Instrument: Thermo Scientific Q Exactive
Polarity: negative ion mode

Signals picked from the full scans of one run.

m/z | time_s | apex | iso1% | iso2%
113.061 | 583 | 1.9e5 | - | -
169.833 | 583 | 1.8e5 | - | -
221.800 | 583 | 1.7e5 | - | -
299.138 | 583 | 1.6e5 | - | -
228.064 | 583 | 1.4e5 | - | -
343.172 | 583 | 1.3e5 | - | -
214.069 | 583 | 1.2e5 | - | -
448.195 | 583 | 1.2e5 | - | -
285.157 | 583 | 8.5e4 | - | -
219.002 | 583 | 8.4e4 | - | -
162.056 | 583 | 7.8e4 | - | -
226.801 | 583 | 7.4e4 | - | -
163.040 | 583 | 7.4e4 | - | -
189.049 | 583 | 6.6e4 | - | -
183.102 | 583 | 6.2e4 | - | -
450.191 | 583 | 6.0e4 | - | -
283.264 | 584 | 3.3e5 | 21 | -
170.079 | 584 | 3.2e5 | - | -
359.150 | 584 | 2.5e5 | 21 | -
430.223 | 584 | 1.6e5 | - | -
317.139 | 584 | 1.5e5 | - | -
365.166 | 584 | 1.1e5 | - | -
226.013 | 584 | 1.0e5 | - | -
149.944 | 584 | 9.4e4 | - | -
114.019 | 584 | 8.2e4 | - | -
222.021 | 584 | 7.7e4 | - | -
166.064 | 584 | 7.6e4 | - | -
96.977 | 584 | 7.5e4 | - | -
254.036 | 584 | 7.3e4 | - | -
216.830 | 584 | 7.2e4 | - | -
150.002 | 584 | 7.2e4 | - | -
130.246 | 584 | 6.7e4 | - | -
341.122 | 584 | 5.9e4 | - | -
76.970 | 585 | 2.4e5 | - | -
173.004 | 585 | 1.7e5 | - | -
128.071 | 585 | 1.7e5 | - | -
147.031 | 585 | 1.5e5 | - | -
221.154 | 585 | 1.3e5 | - | -
436.240 | 585 | 7.9e4 | - | -
127.076 | 585 | 7.6e4 | - | -
72.009 | 585 | 7.6e4 | - | -
171.832 | 585 | 7.3e4 | - | -
71.013 | 585 | 7.2e4 | - | -
145.087 | 585 | 5.7e4 | - | -
125.097 | 585 | 5.3e4 | - | -
582.198 | 587 | 2.8e5 | - | -
212.834 | 587 | 1.6e5 | - | -
214.833 | 587 | 1.5e5 | - | -
191.034 | 587 | 1.3e5 | - | -
223.798 | 587 | 1.2e5 | - | -
265.075 | 587 | 1.1e5 | - | -
185.154 | 587 | 1.1e5 | - | -
225.795 | 587 | 1.1e5 | - | -
228.038 | 587 | 7.6e4 | - | -
122.024 | 587 | 6.2e4 | - | -
157.872 | 587 | 6.1e4 | - | -
123.989 | 587 | 5.5e4 | - | -
227.004 | 587 | 5.1e4 | - | -
198.892 | 587 | 4.3e4 | - | -
248.057 | 587 | 4.0e4 | - | -
194.955 | 587 | 4.0e4 | - | -
221.093 | 588 | 2.9e5 | 12 | -
73.029 | 590 | 4.5e5 | - | -
588.218 | 590 | 1.4e5 | - | -
132.981 | 590 | 4.7e4 | - | -
585.208 | 590 | 4.5e4 | - | -
583.202 | 591 | 8.2e4 | - | -
164.005 | 591 | 7.2e4 | - | -
103.022 | 591 | 4.2e4 | - | -
189.954 | 592 | 6.6e4 | - | -
113.024 | 592 | 6.4e4 | - | -
243.062 | 594 | 9.8e4 | - | -
218.093 | 594 | 9.5e4 | - | -
210.931 | 594 | 5.7e4 | - | -
122.024 | 594 | 4.7e4 | - | -
167.071 | 594 | 4.1e4 | - | -
139.015 | 595 | 9.9e4 | - | -
190.120 | 595 | 6.3e4 | - | -
131.071 | 595 | 4.9e4 | - | -
136.991 | 595 | 4.9e4 | - | -
222.936 | 595 | 4.2e4 | - | -
158.939 | 598 | 8.5e4 | - | -
180.926 | 599 | 4.4e4 | - | -
145.040 | 599 | 4.0e4 | - | -
141.070 | 601 | 1.0e5 | - | -
139.087 | 601 | 7.1e4 | - | -
196.994 | 602 | 1.5e5 | - | -
152.996 | 602 | 1.1e5 | - | -
85.999 | 602 | 1.1e5 | - | -
192.958 | 602 | 9.8e4 | - | -
132.982 | 602 | 8.9e4 | - | -
190.026 | 602 | 8.5e4 | - | -
122.024 | 602 | 6.8e4 | - | -
221.030 | 602 | 4.6e4 | - | -
236.992 | 602 | 4.3e4 | - | -
172.957 | 604 | 3.9e5 | - | -
135.971 | 604 | 3.0e5 | - | -
95.025 | 604 | 2.7e5 | - | -
118.969 | 604 | 1.0e5 | - | -
189.041 | 604 | 6.5e4 | - | -
256.995 | 604 | 6.1e4 | - | -
283.028 | 604 | 5.5e4 | - | -
121.944 | 605 | 1.9e5 | - | -
154.947 | 605 | 1.9e5 | - | -
130.051 | 605 | 1.5e5 | - | -
196.025 | 605 | 1.4e5 | - | -
124.984 | 605 | 9.3e4 | - | -
91.031 | 605 | 4.9e4 | - | -
219.077 | 606 | 1.2e5 | - | -
140.963 | 606 | 1.0e5 | - | -
200.023 | 606 | 8.4e4 | - | -
88.997 | 606 | 7.2e4 | - | -
221.104 | 606 | 6.3e4 | - | -
180.037 | 606 | 4.6e4 | - | -
216.901 | 606 | 4.1e4 | - | -
278.000 | 606 | 4.1e4 | - | -
224.165 | 608 | 4.4e5 | 14 | -
87.020 | 608 | 1.5e5 | - | -
123.048 | 608 | 1.5e5 | - | -
166.051 | 608 | 9.1e4 | - | -
161.035 | 608 | 8.8e4 | - | -
215.015 | 608 | 7.6e4 | - | -
220.996 | 608 | 7.4e4 | - | -
165.022 | 608 | 6.5e4 | - | -
299.006 | 608 | 6.3e4 | - | -
124.052 | 608 | 5.8e4 | - | -
173.957 | 608 | 4.4e4 | - | -
300.168 | 609 | 4.5e5 | - | -
168.066 | 609 | 4.3e5 | - | -
119.035 | 609 | 2.2e5 | - | -
74.024 | 609 | 1.9e5 | - | -
150.056 | 609 | 1.5e5 | - | -
254.143 | 609 | 8.6e4 | - | -
171.020 | 609 | 6.2e4 | - | -
156.965 | 609 | 6.1e4 | - | -
105.979 | 609 | 5.9e4 | - | -
74.961 | 609 | 5.8e4 | - | -
126.056 | 609 | 4.9e4 | - | -
164.035 | 609 | 4.3e4 | - | -
165.040 | 609 | 4.0e4 | - | -
130.070 | 611 | 4.1e5 | 16 | -
130.104 | 611 | 2.8e5 | - | -
94.972 | 611 | 7.4e4 | - | -
254.075 | 611 | 7.2e4 | - | -
157.872 | 611 | 7.0e4 | - | -
226.801 | 611 | 6.2e4 | - | -
212.834 | 611 | 5.7e4 | - | -
273.100 | 611 | 5.5e4 | - | -
309.170 | 611 | 4.7e4 | - | -
264.032 | 612 | 7.5e4 | - | -
232.979 | 612 | 6.9e4 | - | -
240.996 | 612 | 6.8e4 | - | -
190.121 | 612 | 5.0e4 | - | -
251.101 | 612 | 4.4e4 | - | -
108.045 | 612 | 4.1e4 | - | -
167.836 | 613 | 2.0e5 | - | -
215.065 | 613 | 1.8e5 | - | -
136.862 | 613 | 1.0e5 | - | -
251.161 | 613 | 6.1e4 | - | -
192.104 | 613 | 5.9e4 | - | -
359.150 | 615 | 4.0e5 | 19 | -
285.157 | 615 | 4.0e5 | - | -
188.046 | 615 | 4.0e5 | - | -
343.172 | 615 | 3.7e5 | 8 | -
294.179 | 615 | 3.7e5 | - | -
136.863 | 615 | 3.6e5 | - | -
170.080 | 615 | 3.4e5 | - | -
430.223 | 615 | 2.7e5 | 13 | -
286.088 | 615 | 2.4e5 | - | -
219.020 | 615 | 2.3e5 | - | -
414.245 | 615 | 1.8e5 | 16 | -
169.833 | 615 | 1.8e5 | - | -
224.803 | 615 | 1.7e5 | - | -
233.056 | 615 | 1.6e5 | - | -
227.075 | 615 | 1.5e5 | 20 | -
236.105 | 615 | 1.5e5 | - | -
314.155 | 615 | 1.2e5 | - | -
235.072 | 615 | 1.2e5 | - | -
227.057 | 615 | 1.1e5 | - | -
448.195 | 615 | 1.0e5 | - | -
436.240 | 615 | 8.8e4 | - | -
100.004 | 615 | 8.7e4 | - | -
512.226 | 615 | 6.7e4 | - | -
304.052 | 615 | 5.9e4 | - | -
272.099 | 616 | 4.5e5 | 12 | 20
306.049 | 616 | 3.3e5 | - | -
336.148 | 616 | 2.8e5 | - | -
377.122 | 616 | 2.0e5 | - | -
317.139 | 616 | 1.9e5 | - | -
299.138 | 616 | 1.8e5 | - | -
214.069 | 616 | 1.4e5 | - | -
294.093 | 616 | 1.3e5 | - | -
399.142 | 616 | 8.1e4 | - | -
174.056 | 616 | 8.0e4 | - | -
251.111 | 616 | 7.2e4 | - | -
382.117 | 616 | 6.9e4 | - | -
227.985 | 616 | 6.6e4 | - | -
441.152 | 616 | 6.4e4 | - | -
171.831 | 616 | 6.3e4 | - | -
159.066 | 616 | 6.2e4 | - | -
169.070 | 616 | 5.8e4 | - | -
204.055 | 618 | 1.9e5 | - | -
338.164 | 618 | 1.4e5 | - | -
365.166 | 618 | 1.3e5 | - | -
190.043 | 618 | 1.2e5 | - | -
226.120 | 618 | 9.9e4 | - | -
323.156 | 618 | 8.8e4 | - | -
379.118 | 618 | 8.4e4 | - | -
370.079 | 618 | 8.2e4 | - | -
214.833 | 618 | 7.7e4 | - | -
99.009 | 618 | 6.5e4 | - | -
122.024 | 618 | 6.4e4 | - | -
220.147 | 618 | 4.3e4 | - | -
146.045 | 619 | 2.7e5 | - | -
155.874 | 619 | 1.7e5 | - | -
228.064 | 619 | 1.6e5 | - | -
269.121 | 619 | 1.5e5 | 21 | -
88.004 | 619 | 1.2e5 | - | -
221.018 | 619 | 1.1e5 | - | -
221.154 | 619 | 1.0e5 | - | -
222.021 | 619 | 1.0e5 | - | -
117.056 | 619 | 9.4e4 | - | -
423.286 | 619 | 9.4e4 | - | -
355.093 | 619 | 8.3e4 | - | -
190.026 | 619 | 7.6e4 | - | -
228.038 | 619 | 5.0e4 | - | -
146.908 | 620 | 2.6e5 | - | -
246.066 | 620 | 2.4e5 | - | -
130.067 | 620 | 1.6e5 | - | -
308.044 | 620 | 9.9e4 | - | -
102.019 | 620 | 9.2e4 | - | -
148.906 | 620 | 8.8e4 | - | -
354.102 | 620 | 8.7e4 | - | -
328.069 | 620 | 7.6e4 | - | -
130.055 | 620 | 6.3e4 | - | -
124.905 | 620 | 5.6e4 | - | -
123.858 | 620 | 5.2e4 | - | -
216.051 | 620 | 5.2e4 | - | -
130.047 | 620 | 4.7e4 | - | -
130.145 | 620 | 4.7e4 | - | -
147.946 | 622 | 2.1e5 | - | -
130.052 | 622 | 1.3e5 | - | -
120.016 | 622 | 1.3e5 | - | -
188.939 | 622 | 6.1e4 | - | -
221.030 | 622 | 5.5e4 | - | -
77.015 | 623 | 2.3e5 | - | -
214.083 | 623 | 6.7e4 | - | -
101.981 | 623 | 6.5e4 | - | -
84.009 | 623 | 4.4e4 | - | -
271.047 | 623 | 4.3e4 | - | -
181.035 | 623 | 4.2e4 | - | -
88.998 | 623 | 4.0e4 | - | -
117.019 | 625 | 2.8e5 | - | -
116.972 | 625 | 2.8e5 | - | -
90.971 | 625 | 1.1e5 | - | -
167.071 | 625 | 5.0e4 | - | -
198.954 | 625 | 4.8e4 | - | -
128.072 | 626 | 3.5e5 | - | -
282.156 | 626 | 8.0e4 | - | -
150.948 | 626 | 7.4e4 | - | -
241.217 | 626 | 5.8e4 | - | -
213.015 | 626 | 5.6e4 | - | -
159.023 | 627 | 6.0e4 | - | -
162.960 | 627 | 4.5e4 | - | -
199.055 | 629 | 3.1e5 | - | -
286.078 | 629 | 1.3e5 | - | -
156.078 | 629 | 9.0e4 | - | -
108.937 | 629 | 5.0e4 | - | -
118.005 | 629 | 3.9e4 | - | -
151.061 | 630 | 2.2e5 | - | -
244.031 | 630 | 1.2e5 | - | -
301.120 | 630 | 1.0e5 | - | -
137.024 | 630 | 7.8e4 | - | -
122.025 | 630 | 6.7e4 | - | -
145.050 | 630 | 6.0e4 | - | -
180.926 | 630 | 5.8e4 | - | -
175.984 | 633 | 2.2e5 | - | -
149.043 | 633 | 1.8e5 | - | -
100.040 | 633 | 1.4e5 | - | -
130.134 | 634 | 3.2e5 | - | -
206.002 | 634 | 1.7e5 | - | -
290.055 | 634 | 1.0e5 | - | -
188.036 | 634 | 9.8e4 | - | -
319.077 | 634 | 9.8e4 | - | -
158.939 | 634 | 7.3e4 | - | -
270.039 | 634 | 6.8e4 | - | -
131.994 | 634 | 5.1e4 | - | -
312.050 | 634 | 4.1e4 | - | -
306.033 | 636 | 1.2e5 | - | -
123.989 | 636 | 1.1e5 | - | -
324.006 | 636 | 4.8e4 | - | -
264.022 | 637 | 8.3e4 | - | -
148.101 | 640 | 2.0e5 | - | -
147.987 | 640 | 1.8e5 | - | -
181.009 | 640 | 1.5e5 | - | -
180.926 | 640 | 5.2e4 | - | -
222.012 | 642 | 9.0e4 | - | -
232.026 | 642 | 4.9e4 | - | -
204.970 | 643 | 7.2e4 | - | -
141.070 | 646 | 9.6e4 | - | -
130.040 | 647 | 2.0e5 | - | -
233.021 | 647 | 1.8e5 | - | -
332.144 | 649 | 4.0e5 | 11 | -
207.999 | 649 | 5.5e4 | - | -
122.025 | 650 | 4.6e4 | - | -
176.093 | 653 | 6.7e4 | - | -
77.015 | 656 | 1.1e5 | - | -
140.963 | 656 | 9.2e4 | - | -
124.984 | 658 | 6.3e4 | - | -
105.989 | 661 | 4.3e5 | - | -
130.135 | 661 | 1.6e5 | - | -
148.101 | 661 | 8.4e4 | - | -
346.025 | 661 | 4.8e4 | - | -
223.020 | 665 | 1.1e5 | - | -
141.070 | 668 | 1.1e5 | - | -
176.981 | 670 | 6.6e4 | - | -
216.902 | 670 | 4.5e4 | - | -
226.801 | 670 | 4.0e4 | - | -
143.991 | 671 | 1.3e5 | - | -
256.995 | 671 | 1.2e5 | - | -
283.028 | 671 | 1.0e5 | - | -
246.981 | 671 | 5.0e4 | - | -
338.998 | 671 | 4.0e4 | - | -
141.071 | 673 | 1.2e5 | - | -
240.964 | 673 | 4.5e4 | - | -
77.015 | 674 | 1.1e5 | - | -
130.040 | 675 | 1.2e5 | - | -
147.022 | 678 | 6.1e4 | - | -
141.071 | 681 | 1.2e5 | - | -
276.054 | 681 | 8.7e4 | - | -
216.043 | 681 | 7.9e4 | - | -
148.970 | 681 | 6.9e4 | - | -
217.106 | 681 | 6.3e4 | - | -
468.099 | 681 | 4.4e4 | - | -
163.040 | 683 | 4.4e5 | 9 | -
238.025 | 683 | 4.1e5 | 12 | 31
114.936 | 683 | 3.7e5 | - | -
338.056 | 683 | 2.8e5 | 14 | -
93.034 | 683 | 2.3e5 | 7 | -
405.104 | 683 | 1.9e5 | 18 | -
322.078 | 683 | 1.4e5 | - | -
361.140 | 683 | 1.3e5 | 18 | -
278.034 | 683 | 1.2e5 | 17 | -
181.064 | 683 | 1.0e5 | - | -
399.096 | 683 | 7.7e4 | - | -
278.043 | 683 | 7.5e4 | - | -
441.081 | 683 | 7.5e4 | - | -
586.177 | 683 | 6.7e4 | - | -
580.161 | 683 | 5.9e4 | 28 | -
356.028 | 683 | 5.4e4 | - | -
414.129 | 683 | 5.1e4 | - | -
211.882 | 683 | 4.5e4 | - | -
399.087 | 683 | 4.5e4 | - | -
443.131 | 683 | 4.0e4 | - | -
541.111 | 683 | 4.0e4 | - | -
119.050 | 684 | 2.9e5 | 10 | -
202.048 | 684 | 2.8e5 | - | -
77.015 | 684 | 1.1e5 | - | -
187.107 | 684 | 4.5e4 | - | -
459.108 | 685 | 6.4e4 | - | -
107.050 | 685 | 4.2e4 | - | -
180.143 | 687 | 2.3e5 | - | -
134.047 | 687 | 1.2e5 | - | -
344.072 | 687 | 1.2e5 | - | -
143.021 | 687 | 8.8e4 | - | -
236.024 | 687 | 6.8e4 | - | -
218.999 | 687 | 4.7e4 | - | -
299.006 | 688 | 1.5e5 | 12 | -
284.051 | 688 | 1.3e5 | - | -
140.963 | 688 | 1.3e5 | - | -
420.059 | 688 | 8.9e4 | - | -
127.001 | 688 | 8.9e4 | - | -
216.901 | 688 | 7.3e4 | - | -
193.911 | 688 | 5.7e4 | - | -
360.038 | 688 | 5.4e4 | - | -
202.026 | 690 | 3.5e5 | 17 | 7
179.988 | 691 | 3.0e5 | - | -
234.976 | 691 | 2.3e5 | - | -
236.971 | 691 | 8.9e4 | - | -
236.992 | 691 | 6.5e4 | - | -
374.992 | 691 | 5.4e4 | - | -
359.015 | 691 | 4.4e4 | - | -
220.996 | 693 | 1.5e5 | - | -
77.015 | 693 | 1.4e5 | - | -
314.946 | 693 | 6.3e4 | - | -
162.019 | 693 | 4.5e4 | - | -
202.987 | 693 | 4.5e4 | - | -
140.964 | 694 | 8.2e4 | - | -
213.013 | 694 | 7.4e4 | - | -
115.004 | 694 | 5.1e4 | - | -
254.170 | 696 | 4.2e5 | - | -
146.046 | 696 | 3.6e5 | - | -
281.039 | 696 | 3.2e5 | 9 | -
132.982 | 696 | 2.1e5 | - | -
380.163 | 696 | 1.1e5 | - | -
90.971 | 696 | 9.5e4 | - | -
383.137 | 696 | 8.2e4 | - | -
94.030 | 696 | 7.9e4 | - | -
215.129 | 696 | 5.5e4 | - | -
211.108 | 696 | 5.4e4 | - | -
